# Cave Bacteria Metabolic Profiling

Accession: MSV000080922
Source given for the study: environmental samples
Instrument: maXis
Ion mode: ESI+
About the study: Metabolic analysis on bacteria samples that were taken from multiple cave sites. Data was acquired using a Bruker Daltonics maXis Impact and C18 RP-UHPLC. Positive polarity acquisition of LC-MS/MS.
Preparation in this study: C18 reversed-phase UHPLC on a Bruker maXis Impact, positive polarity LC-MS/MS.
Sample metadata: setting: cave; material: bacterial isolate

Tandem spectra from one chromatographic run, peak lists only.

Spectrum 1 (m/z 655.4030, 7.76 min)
181.9457   7%;
183.0655   6%;
245.1249   6%;
259.1684   39%;
299.2536   6%;
321.2374   7%;
327.2273   9%;
343.2202   9%;
413.1751   6%;
461.3171   8%;
483.2914   27%;
485.2950   6%;
622.0439   7%;
655.4001   100%

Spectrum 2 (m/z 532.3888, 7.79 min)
112.0493   34%;
129.1028   34%;
163.0846   40%;
169.1019   30%;
170.0605   40%;
175.1361   37%;
211.1470   34%;
229.1474   35%;
250.8339   33%;
269.0893   31%;
309.2253   31%;
316.0490   32%;
461.1268   30%;
532.3917   100%

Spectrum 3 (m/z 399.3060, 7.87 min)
109.1041   6%;
115.9618   9%;
118.9701   7%;
139.8890   7%;
169.0604   11%;
173.0431   6%;
173.1372   6%;
180.0309   6%;
194.9597   6%;
251.1864   6%;
299.2800   6%;
311.2807   6%;
343.1849   6%;
399.3072   100%

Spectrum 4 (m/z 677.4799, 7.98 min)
95.0854   7%;
99.0786   6%;
135.1172   9%;
299.2561   9%;
305.2412   6%;
311.2598   7%;
321.2364   7%;
343.2273   6%;
351.2490   28%;
391.2818   7%;
535.4702   37%;
536.4730   18%;
537.4816   15%;
677.4777   100%

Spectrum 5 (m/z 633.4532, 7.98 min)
96.0239   2%;
164.9264   2%;
169.1244   2%;
221.1527   2%;
311.2578   2%;
327.2266   5%;
327.2711   2%;
335.2459   2%;
349.2766   2%;
351.2441   5%;
352.2678   2%;
386.1582   2%;
392.8901   2%;
633.4519   100%

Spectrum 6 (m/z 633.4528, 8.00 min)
149.0262   4%;
219.1203   3%;
249.1901   3%;
301.1446   4%;
301.2055   3%;
305.2434   5%;
327.2287   5%;
329.2528   4%;
351.2481   8%;
355.2271   3%;
417.2702   4%;
434.2714   3%;
495.4297   4%;
633.4518   100%

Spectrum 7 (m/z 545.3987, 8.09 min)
86.0977   8%;
216.0301   9%;
227.0680   14%;
235.8893   8%;
263.1327   8%;
267.1298   9%;
307.0992   13%;
424.1302   9%;
438.0072   9%;
438.1154   8%;
503.3840   8%;
526.8599   10%;
542.5085   12%;
545.4009   100%

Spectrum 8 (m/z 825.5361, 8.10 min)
305.2439   5%;
349.2347   3%;
349.2699   3%;
351.2478   44%;
352.2514   8%;
353.2626   5%;
441.2168   5%;
497.2779   100%;
497.3769   2%;
498.2798   36%;
499.2870   6%;
500.2942   2%;
515.2842   3%;
520.2570   3%

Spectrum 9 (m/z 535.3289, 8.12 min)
251.0457   41%;
252.0508   8%;
307.1085   63%;
308.1137   17%;
363.1713   100%;
364.1750   24%;
365.1750   7%;
419.2333   20%;
420.2332   6%;
441.2152   17%;
475.2910   5%;
497.2758   71%;
498.2837   8%;
498.3249   6%

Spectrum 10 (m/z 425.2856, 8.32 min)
128.0862   8%;
133.0671   9%;
158.9832   9%;
167.9896   8%;
180.9978   9%;
186.9901   7%;
189.1640   9%;
201.0177   8%;
208.1423   8%;
267.2112   10%;
278.2237   8%;
281.9294   9%;
351.0732   7%;
425.2865   100%

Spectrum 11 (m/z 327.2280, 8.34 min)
105.0697   15%;
107.0851   14%;
120.0785   12%;
186.1877   11%;
188.0829   10%;
192.0097   11%;
194.8743   13%;
202.1014   11%;
206.1055   12%;
212.8777   14%;
270.1337   11%;
312.1738   11%;
325.2084   13%;
327.2278   100%

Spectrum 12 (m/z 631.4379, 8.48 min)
99.0807   13%;
102.0728   17%;
133.0878   14%;
177.1119   14%;
248.0931   13%;
301.1381   17%;
306.1833   14%;
327.2307   17%;
349.1988   14%;
351.2498   17%;
389.2561   17%;
447.2937   17%;
505.3394   13%;
631.4374   100%

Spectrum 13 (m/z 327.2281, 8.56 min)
79.0548   8%;
93.0707   13%;
98.1352   9%;
124.0888   8%;
134.0619   10%;
163.1506   8%;
166.1577   12%;
182.1335   8%;
209.1674   8%;
251.9054   9%;
264.2690   8%;
267.2957   10%;
325.2131   11%;
327.2304   100%

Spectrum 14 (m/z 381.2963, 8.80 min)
86.0793   41%;
111.1275   44%;
121.1023   41%;
149.1257   47%;
163.1483   75%;
164.1067   41%;
170.1556   43%;
214.2506   100%;
226.2124   40%;
247.1642   42%;
267.1041   56%;
281.1158   63%;
283.1224   43%;
338.3389   90%

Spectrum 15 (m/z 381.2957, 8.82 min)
93.0669   38%;
95.0864   40%;
100.0804   40%;
114.0932   40%;
130.0667   40%;
135.1157   51%;
139.1495   44%;
177.1701   45%;
209.0466   39%;
214.2553   100%;
303.2999   59%;
364.2108   40%;
379.2459   41%;
379.2811   50%

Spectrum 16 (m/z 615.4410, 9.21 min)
116.0151   10%;
266.9957   15%;
285.0089   10%;
337.1119   11%;
355.0699   26%;
356.0712   26%;
357.0634   13%;
372.1359   10%;
380.7476   11%;
409.7690   12%;
415.1096   11%;
447.1314   10%;
557.9380   12%;
615.4434   100%

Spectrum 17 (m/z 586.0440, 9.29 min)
177.1306   10%;
222.1097   23%;
245.9354   12%;
287.2434   15%;
313.1816   9%;
349.9557   9%;
351.9554   11%;
413.9870   18%;
455.9844   9%;
475.9933   13%;
558.0118   100%;
559.0072   18%;
583.3454   9%;
586.0475   63%

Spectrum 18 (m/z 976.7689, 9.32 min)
97.1058   4%;
109.1050   4%;
111.1209   4%;
111.1355   5%;
123.1161   4%;
145.1039   5%;
225.2202   10%;
268.2620   6%;
385.1423   4%;
454.3056   9%;
523.4677   100%;
524.4702   39%;
525.4742   14%;
526.1675   4%

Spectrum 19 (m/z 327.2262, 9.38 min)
97.0634   29%;
98.0719   20%;
107.0828   13%;
135.1149   12%;
153.1268   13%;
156.1359   12%;
158.9728   13%;
208.2049   13%;
256.2588   16%;
271.1959   12%;
271.2614   13%;
285.1151   13%;
285.2838   23%;
327.2249   100%

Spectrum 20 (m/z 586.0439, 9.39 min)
103.0084   8%;
119.0914   7%;
162.9725   7%;
189.1143   8%;
274.9294   8%;
308.9783   7%;
371.9668   9%;
455.9820   7%;
475.9852   15%;
476.9957   8%;
495.9791   7%;
558.0109   100%;
559.0193   10%;
586.0429   24%

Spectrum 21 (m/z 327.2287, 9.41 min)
81.0733   16%;
93.0693   17%;
95.0843   31%;
97.1029   17%;
109.0998   25%;
120.0826   14%;
122.0203   17%;
142.1265   14%;
176.1130   14%;
176.1473   16%;
256.2639   15%;
257.2637   18%;
284.2958   35%;
327.2277   100%

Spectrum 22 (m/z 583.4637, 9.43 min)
82.0499   9%;
182.0446   10%;
236.1274   13%;
281.8255   9%;
316.9785   8%;
393.9677   18%;
413.9781   17%;
433.9724   9%;
455.9807   26%;
475.9978   9%;
493.9908   10%;
558.0139   100%;
559.0183   10%;
580.3365   12%

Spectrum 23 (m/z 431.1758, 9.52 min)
91.0565   4%;
95.0878   3%;
133.1013   3%;
162.9066   3%;
164.9837   3%;
175.1121   3%;
207.1051   3%;
231.1384   3%;
251.0444   4%;
387.3303   4%;
397.4335   3%;
415.1470   9%;
416.1466   5%;
431.1753   100%

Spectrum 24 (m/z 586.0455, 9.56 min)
85.1063   11%;
130.1549   10%;
132.1079   9%;
204.9860   9%;
240.1331   8%;
371.9724   9%;
393.9636   16%;
411.9789   9%;
435.2860   9%;
475.9941   17%;
540.0120   9%;
558.0129   100%;
559.0082   25%;
586.0437   38%

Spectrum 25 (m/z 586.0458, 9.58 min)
204.9699   9%;
269.9342   7%;
281.1785   7%;
287.9492   7%;
305.1854   7%;
309.9452   7%;
341.1364   7%;
393.9617   9%;
413.9738   11%;
455.9844   21%;
475.9917   18%;
558.0118   100%;
559.0118   24%;
586.0432   41%

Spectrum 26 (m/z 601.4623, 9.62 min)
99.0666   2%;
121.0626   2%;
133.0875   2%;
135.0831   2%;
202.1293   2%;
216.1759   2%;
223.0569   2%;
233.1614   2%;
332.0995   2%;
353.3107   2%;
455.9858   2%;
558.0130   5%;
579.2416   2%;
601.4622   100%

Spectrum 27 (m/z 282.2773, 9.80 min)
93.0667   47%;
102.1007   62%;
121.0277   100%;
132.1056   49%;
141.0786   54%;
142.0800   46%;
149.0229   58%;
171.1160   46%;
172.0898   45%;
173.1318   49%;
211.1120   66%;
211.1422   68%;
225.1229   71%;
229.1536   78%

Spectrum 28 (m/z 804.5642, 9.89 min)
115.0737   71%;
117.0908   85%;
157.1251   34%;
175.1322   100%;
215.1453   47%;
233.1697   80%;
389.2454   84%;
447.2896   71%;
505.3327   91%;
563.3709   45%;
621.4087   65%;
679.4557   42%;
737.4972   54%;
738.5104   38%

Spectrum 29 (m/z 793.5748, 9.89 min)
79.0680   16%;
87.0407   19%;
108.0849   100%;
115.0759   26%;
117.0897   91%;
133.0853   16%;
137.1121   20%;
157.1219   22%;
159.1369   25%;
173.1160   17%;
175.1305   35%;
233.1772   42%;
362.1670   21%;
551.4919   17%

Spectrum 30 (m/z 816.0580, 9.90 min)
97.0667   8%;
99.0784   13%;
117.0900   15%;
175.1337   11%;
229.9337   9%;
331.2117   8%;
438.2964   8%;
505.3356   8%;
523.4673   12%;
563.3701   9%;
621.4157   8%;
735.4677   9%;
814.5364   14%;
816.0547   100%
